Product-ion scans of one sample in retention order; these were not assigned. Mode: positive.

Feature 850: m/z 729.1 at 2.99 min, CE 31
#peak_mz | Rel. Int.
377.2 | 58
378.2 | 20
431.3 | 35
448.2 | 27
458.7 | 17
459.5 | 16
476.1 | 46
477.2 | 12
530.3 | 14
547.3 | 24
553.3 | 19
558.9 | 66
559.6 | 97
596.1 | 53
601.8 | 25
651.2 | 34
662.2 | 35
670.1 | 100
671.1 | 25
675.8 | 93
700.1 | 12
702.2 | 16
704.2 | 16
708.0 | 88
708.7 | 69
715.6 | 25
716.6 | 15
717.8 | 13

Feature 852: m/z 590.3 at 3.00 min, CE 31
#peak_mz | Rel. Int.
217.1 | 5
244.4 | 2
245.1 | 14
341.1 | 4
359.1 | 3
416.2 | 5
480.9 | 9
524.6 | 6
528.4 | 4
529.2 | 25
531.7 | 3
535.3 | 4
544.9 | 4
546.2 | 7
552.5 | 3
556.4 | 100
557.6 | 2
563.1 | 6
563.8 | 3
567.0 | 5
568.0 | 3
568.8 | 3
571.0 | 4
572.7 | 3
576.5 | 13
577.2 | 19
581.0 | 25
581.7 | 6

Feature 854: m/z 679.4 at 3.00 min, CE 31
#peak_mz | Rel. Int.
235.2 | 66
236.1 | 10
263.1 | 59
334.3 | 9
449.4 | 13
488.5 | 13
543.1 | 14
558.2 | 26
560.0 | 10
564.0 | 100
578.2 | 15
599.5 | 11
600.7 | 30
601.3 | 43
606.1 | 13
606.9 | 28
609.3 | 31
613.6 | 62
633.8 | 12
638.1 | 17
645.1 | 9
655.8 | 27
658.2 | 9
663.5 | 10
665.8 | 10
668.5 | 37
669.1 | 13
670.1 | 13

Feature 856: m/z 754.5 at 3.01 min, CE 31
#peak_mz | Rel. Int.
377.3 | 11
460.2 | 6
461.2 | 8
478.3 | 22
559.3 | 100
560.3 | 13
577.2 | 20
596.0 | 12
597.0 | 6
602.0 | 15
630.3 | 11
631.3 | 6
634.8 | 6
648.4 | 11
650.9 | 8
670.0 | 35
699.8 | 30
702.2 | 11
703.9 | 29
704.6 | 77
708.1 | 49
708.9 | 9
720.2 | 6
729.0 | 8
739.1 | 21
740.4 | 22
741.4 | 8
744.9 | 11

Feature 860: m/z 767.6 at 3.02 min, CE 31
#peak_mz | Rel. Int.
512.0 | 20
521.0 | 36
547.8 | 9
556.6 | 20
561.2 | 9
561.9 | 12
570.5 | 27
597.1 | 11
605.8 | 9
606.5 | 9
644.7 | 52
663.3 | 11
664.1 | 15
669.7 | 13
674.2 | 32
681.7 | 23
687.3 | 29
694.7 | 12
699.0 | 16
728.0 | 24
735.7 | 11
736.4 | 27
737.0 | 28
739.6 | 11
752.4 | 16
755.4 | 100
756.3 | 44
756.9 | 39

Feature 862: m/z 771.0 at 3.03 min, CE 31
#peak_mz | Rel. Int.
452.5 | 6
495.3 | 3
513.3 | 2
600.0 | 4
608.3 | 13
609.4 | 5
649.4 | 6
655.0 | 2
664.5 | 5
684.2 | 3
687.6 | 4
693.1 | 17
693.7 | 30
694.9 | 2
699.2 | 8
707.4 | 2
717.2 | 40
719.6 | 2
720.5 | 11
721.2 | 2
724.3 | 13
725.7 | 6
726.6 | 100
746.1 | 6
748.4 | 2
759.0 | 4

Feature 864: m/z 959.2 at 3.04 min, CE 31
#peak_mz | Rel. Int.
644.9 | 34
664.0 | 36
681.6 | 26
755.5 | 23
763.3 | 31
764.5 | 17
793.4 | 21
830.5 | 22
869.2 | 19
875.0 | 19
877.4 | 22
878.5 | 19
887.0 | 16
887.9 | 22
888.6 | 21
889.3 | 34
898.3 | 30
899.0 | 19
916.0 | 35
920.0 | 100
920.8 | 36
922.1 | 19
924.8 | 29
931.5 | 23
933.4 | 20
942.5 | 62
943.7 | 31
945.7 | 27

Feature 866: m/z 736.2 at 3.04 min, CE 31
#peak_mz | Rel. Int.
214.2 | 8
377.3 | 42
378.3 | 10
431.2 | 18
448.2 | 18
459.2 | 16
476.2 | 27
530.3 | 12
547.1 | 24
548.2 | 8
563.3 | 14
564.2 | 7
568.7 | 100
605.3 | 24
606.3 | 8
611.2 | 14
660.3 | 12
662.3 | 9
674.6 | 7
678.3 | 9
679.5 | 64
682.8 | 90
701.7 | 11
711.4 | 23
716.8 | 9
717.6 | 88
718.5 | 8
722.9 | 21

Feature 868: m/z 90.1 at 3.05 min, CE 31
#peak_mz | Rel. Int.
57.0 | 3
60.1 | 3
61.8 | 100
72.0 | 88
90.1 | 3

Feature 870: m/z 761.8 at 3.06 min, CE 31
#peak_mz | Rel. Int.
315.2 | 5
377.3 | 6
450.2 | 6
460.3 | 6
478.2 | 17
549.6 | 6
559.1 | 21
560.3 | 13
568.6 | 47
577.2 | 22
605.4 | 14
606.3 | 6
611.4 | 8
613.2 | 7
630.3 | 10
631.2 | 7
648.4 | 7
660.3 | 13
679.5 | 30
706.9 | 19
711.3 | 100
712.5 | 13
717.3 | 40
718.1 | 13
745.6 | 8
748.0 | 13
748.9 | 10
749.8 | 7

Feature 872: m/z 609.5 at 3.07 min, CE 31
#peak_mz | Rel. Int.
201.0 | 7
377.3 | 4
426.8 | 8
430.2 | 4
478.2 | 9
493.3 | 6
495.6 | 9
532.3 | 6
533.2 | 6
538.5 | 18
559.3 | 10
560.1 | 11
561.9 | 4
565.5 | 5
566.4 | 16
568.2 | 7
568.8 | 100
570.5 | 10
577.2 | 19
578.3 | 6
583.0 | 5
591.4 | 4
593.4 | 4
595.1 | 29
596.2 | 4
598.6 | 6
599.5 | 44
600.7 | 5

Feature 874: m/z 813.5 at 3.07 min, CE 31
#peak_mz | Rel. Int.
389.9 | 6
537.5 | 7
599.9 | 4
649.4 | 9
664.3 | 7
684.0 | 9
687.4 | 6
692.8 | 7
693.5 | 66
699.1 | 8
717.2 | 39
719.8 | 5
720.6 | 9
726.0 | 39
726.7 | 100
759.2 | 5
766.2 | 15
767.0 | 23
778.4 | 24
779.5 | 9
781.8 | 4
783.7 | 4
786.7 | 5
788.4 | 6
791.0 | 59
791.9 | 17
792.7 | 5
798.2 | 6

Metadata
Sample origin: Rattus norvegicus
MS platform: Thermo Q Exactive Orbitrap
Study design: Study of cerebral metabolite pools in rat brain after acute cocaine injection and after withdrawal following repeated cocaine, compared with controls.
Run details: method: positive mode, reversed phase C18-PFP; material: brain tissue; chromatography: Reversed phase; ACE Excel 2 C18-PFP (100 x 2.1mm, 2um)
Study: Cocaine administration and withdrawal
